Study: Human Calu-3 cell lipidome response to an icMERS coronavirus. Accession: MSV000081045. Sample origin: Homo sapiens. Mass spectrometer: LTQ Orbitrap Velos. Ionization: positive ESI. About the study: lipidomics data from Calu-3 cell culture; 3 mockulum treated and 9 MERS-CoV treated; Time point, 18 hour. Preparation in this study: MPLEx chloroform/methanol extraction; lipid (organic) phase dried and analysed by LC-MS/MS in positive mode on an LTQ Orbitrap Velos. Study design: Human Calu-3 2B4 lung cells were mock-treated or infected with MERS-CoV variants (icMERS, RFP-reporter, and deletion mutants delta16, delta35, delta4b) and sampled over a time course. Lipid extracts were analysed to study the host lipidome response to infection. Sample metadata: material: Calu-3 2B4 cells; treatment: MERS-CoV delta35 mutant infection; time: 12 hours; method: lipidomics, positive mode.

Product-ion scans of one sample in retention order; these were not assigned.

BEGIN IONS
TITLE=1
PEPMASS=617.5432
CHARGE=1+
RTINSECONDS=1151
140.0274 66
141.0295 24
225.9252 84
306.0012 22
391.3538 28
461.4053 52
462.4540 109
463.4003 62
476.5314 95
477.4699 323
478.4083 304
479.4595 21
502.4856 58
503.4513 454
504.4708 999
505.4560 899
506.5999 30
515.2289 30
541.4021 25
599.5660 64
600.3375 94
601.4617 29
602.5259 28
END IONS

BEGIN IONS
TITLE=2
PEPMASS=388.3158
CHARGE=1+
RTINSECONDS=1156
92.8935 42
111.9221 140
129.9331 70
133.0866 98
217.1567 48
237.9248 47
247.8569 43
266.2624 49
300.2302 203
317.9155 37
328.2320 74
328.7838 45
340.1691 58
388.3204 999
END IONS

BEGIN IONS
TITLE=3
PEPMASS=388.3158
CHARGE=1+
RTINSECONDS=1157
141.1013 24
163.0430 26
191.1147 25
193.0302 30
196.0929 24
219.0354 26
226.2316 32
235.2011 153
239.0126 34
254.1995 58
260.2126 59
267.2850 51
272.0780 31
290.2141 27
303.3116 47
304.3562 24
307.1264 48
314.1986 25
315.1918 58
316.2769 46
325.1502 31
328.2865 212
332.2630 153
333.1661 41
342.2506 43
343.2865 46
346.1852 44
347.2323 35
352.4167 49
358.3297 34
360.2958 43
370.3147 507
371.2959 999
372.2953 38
374.3234 32
380.3976 28
END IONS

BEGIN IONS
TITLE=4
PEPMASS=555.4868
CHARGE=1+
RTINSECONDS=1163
243.2004 83
261.2338 141
278.2298 530
327.2881 29
481.3735 30
495.3503 42
497.3488 999
498.4152 34
512.5115 23
519.6703 20
536.7602 21
537.5464 114
538.5007 115
546.8192 40
547.4807 29
END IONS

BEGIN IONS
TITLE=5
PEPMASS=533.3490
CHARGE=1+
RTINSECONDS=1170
195.0669 42
305.1548 120
313.3137 40
320.2021 41
331.2932 37
339.3104 95
351.4276 40
389.3477 77
391.3951 84
392.4498 480
395.3120 59
401.3737 64
413.3452 114
417.3578 49
431.3168 76
433.5068 48
445.4640 48
448.3932 50
451.3326 150
457.4832 76
459.5183 160
461.4676 40
472.8567 78
473.4993 456
474.5063 164
475.4479 123
477.3842 336
487.2882 259
488.4428 368
489.5394 67
497.5003 96
503.2657 55
514.3868 59
515.4883 999
516.5231 127
524.8974 377
END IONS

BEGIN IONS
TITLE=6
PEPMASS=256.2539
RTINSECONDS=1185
114.0582 22
123.0589 20
128.0273 26
129.0394 20
136.0684 20
142.0665 20
143.0625 21
150.0799 37
157.0760 24
164.1061 37
171.1050 29
185.1443 23
199.1707 27
219.2043 28
220.1907 603
221.1811 108
237.2081 41
238.1989 999
239.1715 196
END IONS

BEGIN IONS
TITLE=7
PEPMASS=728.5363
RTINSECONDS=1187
254.2472 25
307.1102 76
330.9617 166
363.1720 999
390.0344 200
419.2348 569
475.2997 71
END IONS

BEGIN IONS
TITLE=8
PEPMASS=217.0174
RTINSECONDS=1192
81.0536 37
85.0389 58
95.0540 85
109.0716 22
111.0428 67
114.0963 47
119.0501 78
123.0938 56
129.0776 39
132.0516 41
133.0561 287
135.1510 62
143.1476 26
145.1520 20
147.1231 637
155.0488 721
156.0529 88
157.0660 947
158.0384 64
159.1879 94
161.0953 725
171.2232 67
173.1864 555
175.0501 432
176.0268 117
189.2100 148
193.9781 29
197.1667 38
198.2119 27
199.0931 999
200.0928 55
END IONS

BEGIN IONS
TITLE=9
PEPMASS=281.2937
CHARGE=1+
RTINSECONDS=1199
111.0750 39
123.0726 59
125.1491 37
137.1090 29
138.1016 21
139.1050 28
149.0751 41
150.1336 37
151.0805 41
152.1168 23
155.1766 24
163.1835 31
165.1590 38
166.1629 37
169.1516 22
179.1961 54
180.1674 41
183.1231 21
184.2372 24
185.2396 27
192.1352 21
193.1998 32
206.1987 36
207.2094 41
211.2378 27
221.2750 56
223.2499 25
235.2869 40
239.2425 30
246.2697 377
262.3194 43
263.2785 663
264.2836 999
271.8621 25
END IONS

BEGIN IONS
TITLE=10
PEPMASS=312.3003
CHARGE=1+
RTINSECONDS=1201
109.0668 42
123.1256 26
134.9358 31
151.0635 67
152.0221 53
172.0797 32
186.0678 39
191.2085 20
192.1131 35
199.9926 36
211.2133 21
214.1699 21
226.1526 24
228.0932 45
234.2012 23
242.1512 37
252.2446 68
256.2099 36
268.2861 28
270.2171 53
276.3396 133
277.2001 32
284.3121 999
294.2750 458
295.2545 118
END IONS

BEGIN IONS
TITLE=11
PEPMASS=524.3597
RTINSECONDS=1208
184.0230 192
185.0210 81
186.0003 67
339.3242 34
397.8142 29
463.1932 29
464.4759 26
504.4825 28
506.4348 999
507.3949 51
END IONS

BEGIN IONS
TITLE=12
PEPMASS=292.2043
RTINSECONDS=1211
95.0473 48
109.1497 74
123.0250 49
138.0543 41
151.1383 43
156.1032 95
163.1230 49
165.9828 85
168.1617 40
170.1369 89
177.2255 49
179.1147 38
180.1949 40
182.1577 48
189.0451 62
194.1821 58
196.1451 54
207.0077 44
208.1226 48
210.2296 41
217.1450 43
222.2352 119
232.1080 68
234.2902 63
235.1931 104
236.2347 94
240.1273 77
243.2343 84
246.2869 94
250.1823 49
257.1332 169
261.2351 73
265.3295 38
273.2871 103
274.1930 498
275.1839 999
END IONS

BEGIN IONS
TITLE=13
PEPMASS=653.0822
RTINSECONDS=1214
107.0179 54
171.1706 50
184.0734 305
219.1747 999
220.1780 906
221.1803 143
290.7408 53
294.9311 52
294.9505 54
313.1104 65
328.1657 96
369.1843 201
452.3155 55
493.3855 76
512.1263 60
542.5580 71
554.8352 62
593.4805 99
596.2593 185
597.2636 374
END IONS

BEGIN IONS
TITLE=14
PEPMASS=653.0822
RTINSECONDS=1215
197.0104 34
219.1512 190
220.1773 218
221.1752 58
255.0989 37
278.1889 33
294.2981 60
295.3043 41
367.3143 37
369.2847 123
400.3323 158
412.2249 37
457.4423 40
461.5210 47
521.4454 65
523.6081 34
526.4588 999
527.0659 124
533.4930 36
578.6169 45
579.4900 52
580.4505 32
590.0717 37
591.3691 47
592.6041 74
593.5332 199
594.5756 56
595.3754 112
596.4575 313
597.3623 625
617.6471 48
621.5281 32
623.5108 54
634.5855 169
635.4172 321
636.3795 124
END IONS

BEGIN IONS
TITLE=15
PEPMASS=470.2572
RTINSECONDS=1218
128.9489 144
204.0881 142
217.0185 999
238.9342 126
303.0998 413
328.6964 164
329.1725 297
359.2490 151
390.8959 177
468.5596 132
END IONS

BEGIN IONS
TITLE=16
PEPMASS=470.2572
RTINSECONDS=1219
216.9426 999
228.2149 35
242.2914 26
243.2664 30
276.2945 80
277.1176 35
303.1248 65
410.3224 47
412.3447 25
414.3560 20
452.3839 112
453.4373 43
461.5576 27
END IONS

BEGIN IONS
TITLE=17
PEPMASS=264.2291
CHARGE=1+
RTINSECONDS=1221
81.0363 69
95.0921 128
109.0816 120
121.1054 88
123.1509 164
135.0063 283
136.1529 71
137.1169 119
138.1777 83
147.1250 76
148.1088 39
149.1341 141
151.1424 143
152.1518 92
161.0793 131
162.1176 39
163.2070 110
164.0898 39
165.1080 180
166.0237 85
175.1105 164
176.0524 50
180.1974 84
181.1365 35
189.1889 85
190.2398 41
192.1579 35
194.2285 120
203.1508 35
204.1836 48
205.1989 47
208.2301 134
217.2530 60
245.1764 999
246.2201 642
247.2591 142
END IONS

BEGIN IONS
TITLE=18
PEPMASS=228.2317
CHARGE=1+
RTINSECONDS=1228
75.0809 25
81.0773 28
86.0311 61
88.0583 816
97.0818 44
98.1275 88
100.1270 81
102.0863 547
110.9281 86
113.9243 33
115.0922 45
116.0687 282
128.0873 183
136.1120 20
140.1642 28
144.1573 79
150.0302 44
151.0988 59
152.0525 41
155.1266 55
156.0921 74
158.1893 113
167.1824 36
169.0979 67
175.0962 130
182.1665 76
186.1313 211
192.2195 397
193.1682 555
199.2374 21
210.1709 779
211.2206 999
END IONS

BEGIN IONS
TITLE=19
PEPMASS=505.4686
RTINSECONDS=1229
128.9551 104
184.0736 999
241.1356 92
264.2305 173
376.1746 149
402.0664 110
432.2362 116
445.3660 169
446.2722 118
446.6529 99
488.3102 110
END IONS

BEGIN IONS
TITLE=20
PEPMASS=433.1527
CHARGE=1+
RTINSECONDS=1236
159.1196 36
171.1294 20
215.1385 126
223.0341 87
245.0040 99
271.2173 100
279.1168 318
321.0519 314
335.2233 680
377.1458 999
415.3924 38
416.4239 57
END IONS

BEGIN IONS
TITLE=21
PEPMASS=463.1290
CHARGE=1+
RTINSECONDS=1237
149.0590 638
149.1299 355
150.9495 342
170.9372 358
195.1382 456
201.9427 353
210.1849 999
230.8329 381
297.1214 431
403.3208 685
405.3354 714
445.3628 581
END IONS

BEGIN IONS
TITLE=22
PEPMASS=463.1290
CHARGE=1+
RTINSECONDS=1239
123.1355 35
193.1488 69
209.1958 40
210.1959 81
227.1672 29
239.1984 30
251.2326 31
255.1943 147
279.3140 31
297.0595 46
305.1892 63
309.3102 29
333.2824 74
341.3505 58
345.3350 37
346.3774 48
347.2773 32
350.1784 35
351.3632 74
363.4036 61
364.4120 39
375.4151 28
378.4578 31
391.3308 43
401.4711 37
403.4521 280
405.4004 191
407.3479 69
417.3930 27
419.3934 110
420.2936 88
423.0481 39
427.3638 129
444.4442 217
445.4266 999
446.3316 239
END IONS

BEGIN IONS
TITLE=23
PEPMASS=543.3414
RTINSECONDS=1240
201.2208 22
215.1709 30
284.2677 35
289.3291 24
290.0328 33
295.3460 28
302.1705 25
313.1797 24
315.1506 24
316.2020 26
327.2055 32
342.6676 21
349.3894 27
375.4260 23
377.3353 22
442.0270 25
455.3518 30
458.0131 21
469.2690 64
480.1294 26
482.3230 64
483.2904 119
485.3131 115
487.2036 999
499.5580 42
501.4324 27
507.3875 44
508.6031 37
523.2127 36
524.7440 114
525.4666 314
526.3638 94
534.7704 43
END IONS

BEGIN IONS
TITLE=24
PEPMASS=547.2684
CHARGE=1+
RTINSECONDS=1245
221.0845 25
292.3573 27
293.1809 45
294.1451 23
304.1180 28
307.2604 22
318.2954 34
417.2227 33
425.1526 38
427.0556 30
431.1752 25
433.0833 25
441.3340 39
459.3681 50
460.5535 31
462.2138 35
465.2966 50
471.4608 36
473.3366 30
485.4098 41
487.4180 167
488.4146 51
489.4489 167
490.3497 210
491.2713 999
503.0769 88
511.5139 66
512.4951 57
515.8172 23
516.4419 20
519.5385 27
525.0517 49
528.4044 65
529.4604 500
530.3821 279
538.4341 25
END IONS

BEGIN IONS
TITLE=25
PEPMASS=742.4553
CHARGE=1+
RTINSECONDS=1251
238.2204 135
417.8336 160
421.9255 117
433.3538 171
445.1997 92
464.6946 143
469.3735 94
487.4075 103
488.3758 135
489.4658 526
501.4203 119
502.5030 443
503.4567 155
512.4269 89
517.8002 98
523.4075 167
568.1982 105
585.5201 133
600.8396 152
602.3430 92
622.4434 97
626.5853 92
630.5746 129
655.5389 93
656.4968 120
657.2924 296
658.2185 239
682.6058 295
683.7915 153
685.3318 187
686.5864 164
706.7393 102
710.6346 235
724.5558 999
725.4459 374
733.9253 143
END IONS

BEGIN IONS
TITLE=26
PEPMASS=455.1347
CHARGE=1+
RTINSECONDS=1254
213.1738 39
255.1509 21
297.1128 38
341.2238 26
349.0848 34
375.3618 21
381.3579 22
394.2908 41
395.4127 49
397.4789 56
399.3297 53
409.4347 30
419.2643 45
427.1174 23
437.4273 239
438.4777 56
446.8608 999
END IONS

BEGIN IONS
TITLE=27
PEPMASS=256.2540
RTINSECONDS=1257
96.0980 20
97.0429 22
109.1371 24
110.0460 21
114.0948 21
115.1131 28
123.1256 23
124.0358 29
125.0458 26
126.0126 21
128.0620 24
129.0871 22
135.0611 20
136.1362 26
138.0977 28
142.0779 22
143.1439 27
149.1046 20
150.0859 51
151.0639 20
156.0827 21
157.1570 39
164.1424 30
171.1307 29
185.1932 35
186.1527 21
199.1554 30
202.1675 28
220.2127 436
221.2308 541
238.2504 699
239.2218 999
239.8297 38
END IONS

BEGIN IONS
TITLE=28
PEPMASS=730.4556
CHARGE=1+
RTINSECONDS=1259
184.1098 58
195.0727 45
241.2513 60
265.1963 63
392.4202 65
395.4125 59
420.0433 132
436.1287 49
471.4094 49
477.3164 130
480.4879 52
488.3057 83
489.3274 60
495.8326 121
502.4927 51
504.5479 56
549.5598 68
578.4662 60
608.4768 48
611.2210 83
614.5099 61
618.6229 93
627.5923 57
633.6077 45
645.3167 274
646.2550 117
671.0771 68
673.2315 48
674.4601 96
677.5803 64
682.8383 140
687.4208 118
712.5449 498
713.5703 905
718.7609 113
730.4477 999
END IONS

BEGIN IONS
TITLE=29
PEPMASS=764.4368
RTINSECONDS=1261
276.1722 146
455.1384 293
511.2066 999
END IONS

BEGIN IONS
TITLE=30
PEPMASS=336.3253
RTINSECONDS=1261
95.0854 142
97.1011 102
100.0757 46
109.1011 164
111.1168 64
114.0913 69
121.1014 77
123.1168 136
128.1073 65
133.1015 47
135.1169 97
137.1330 76
142.1229 62
147.1172 44
149.1325 65
151.1476 42
156.1382 40
161.1326 60
163.1485 46
170.1535 40
175.1485 68
177.1636 38
184.1703 38
191.1793 46
207.2106 37
221.2272 41
235.2406 37
240.2317 44
244.1781 104
254.2486 40
272.2091 63
280.1180 88
301.2893 478
318.2897 51
319.2997 875
336.3235 999
END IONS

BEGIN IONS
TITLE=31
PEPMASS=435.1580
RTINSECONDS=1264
124.9999 76
147.1169 38
148.1203 45
163.0154 11
184.0735 89
190.1678 12
216.1473 17
223.0517 16
224.0555 15
244.9977 124
246.0009 54
247.0026 27
280.1182 33
321.0292 42
322.0326 53
323.0343 22
377.0909 30
378.0949 137
379.0969 52
435.1595 999
END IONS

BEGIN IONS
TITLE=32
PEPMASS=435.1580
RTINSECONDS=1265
124.9589 52
154.0805 31
169.0589 60
171.1588 88
184.0690 70
215.0589 64
216.1716 89
217.1939 32
223.0440 71
224.1105 84
225.0503 45
227.0939 30
245.0085 135
245.9966 43
247.0348 37
271.2911 32
273.3239 47
279.1507 143
280.1263 299
281.1791 124
321.1241 196
322.1200 247
323.0670 158
335.2202 112
336.2903 36
337.2213 357
347.3653 32
375.4227 64
377.1093 299
378.1508 999
379.1525 985
389.4290 38
399.3944 59
416.3557 65
417.4084 330
418.3780 93
END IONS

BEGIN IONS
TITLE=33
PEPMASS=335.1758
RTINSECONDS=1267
95.0401 83
109.0439 74
121.0411 52
123.0811 133
137.1510 72
149.0777 53
151.0668 62
163.1215 49
175.0466 68
177.0538 59
179.1117 129
181.0825 49
193.1295 65
195.0582 66
203.1931 74
205.1238 60
209.1538 60
213.1856 70
222.9893 284
235.2504 61
237.2477 48
243.2077 368
247.1834 76
251.2639 78
261.0877 70
265.2440 53
271.2508 260
275.1476 68
277.1146 113
279.1385 999
281.0746 56
289.2748 71
293.2241 48
299.2549 226
307.3006 61
317.2211 984
END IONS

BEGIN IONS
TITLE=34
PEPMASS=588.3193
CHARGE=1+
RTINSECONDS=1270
100.1119 999
377.0919 104
433.1541 387
END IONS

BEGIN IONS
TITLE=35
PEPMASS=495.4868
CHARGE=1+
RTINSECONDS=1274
195.0135 21
237.1766 22
242.1837 345
254.1704 999
288.9225 74
363.2549 30
405.3271 22
421.4015 34
423.3105 37
435.3223 103
437.3987 28
439.1588 47
440.2429 24
459.5240 21
477.3791 190
478.3663 85
END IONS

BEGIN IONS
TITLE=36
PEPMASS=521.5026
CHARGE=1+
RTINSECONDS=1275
242.2264 146
245.2351 65
263.1870 141
280.2610 999
461.4855 21
503.4520 50
504.4854 24
END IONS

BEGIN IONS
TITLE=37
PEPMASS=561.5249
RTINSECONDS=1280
245.1678 46
246.1673 64
247.1668 42
263.1517 98
264.1945 185
265.1938 95
280.2252 502
281.2078 999
282.2076 550
501.4850 27
543.3745 61
544.3887 28
END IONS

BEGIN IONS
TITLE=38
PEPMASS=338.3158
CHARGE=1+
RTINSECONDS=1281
123.1564 61
149.0392 60
172.0235 161
180.0438 56
186.0826 124
195.1052 61
200.1677 96
210.2410 62
212.0185 392
214.1516 76
225.1431 76
226.1362 431
227.7907 84
235.2489 56
237.2036 61
239.2603 59
240.1751 362
241.2458 94
242.0638 152
251.1673 77
254.2930 297
265.2617 67
266.2049 115
268.2418 227
278.2869 265
281.2532 117
282.2539 298
292.2564 86
296.2823 229
302.2866 84
310.3645 206
318.2027 55
320.3983 999
321.3189 697
336.2661 78
338.3178 451
END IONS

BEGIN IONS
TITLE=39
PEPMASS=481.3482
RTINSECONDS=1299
104.0401 197
167.9214 105
181.0152 71
240.1714 103
241.1618 22
255.1604 30
293.1779 35
323.2711 22
340.3890 52
341.3298 87
342.3313 53
351.3527 34
363.3831 21
365.3921 22
393.4093 50
407.3783 57
409.3684 191
410.3614 44
420.3972 30
421.3347 999
423.4397 43
424.3263 23
425.2895 41
435.2875 36
445.3759 40
449.4526 29
462.5007 70
463.4338 318
464.4425 141
END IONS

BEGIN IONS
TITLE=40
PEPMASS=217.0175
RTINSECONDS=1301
85.0544 68
104.9996 74
117.0560 31
118.9933 440
131.0486 40
132.9978 999
145.1668 26
147.0177 900
155.0664 29
156.9774 32
161.0494 499
172.9712 54
175.0530 295
189.1635 51
199.1450 41
END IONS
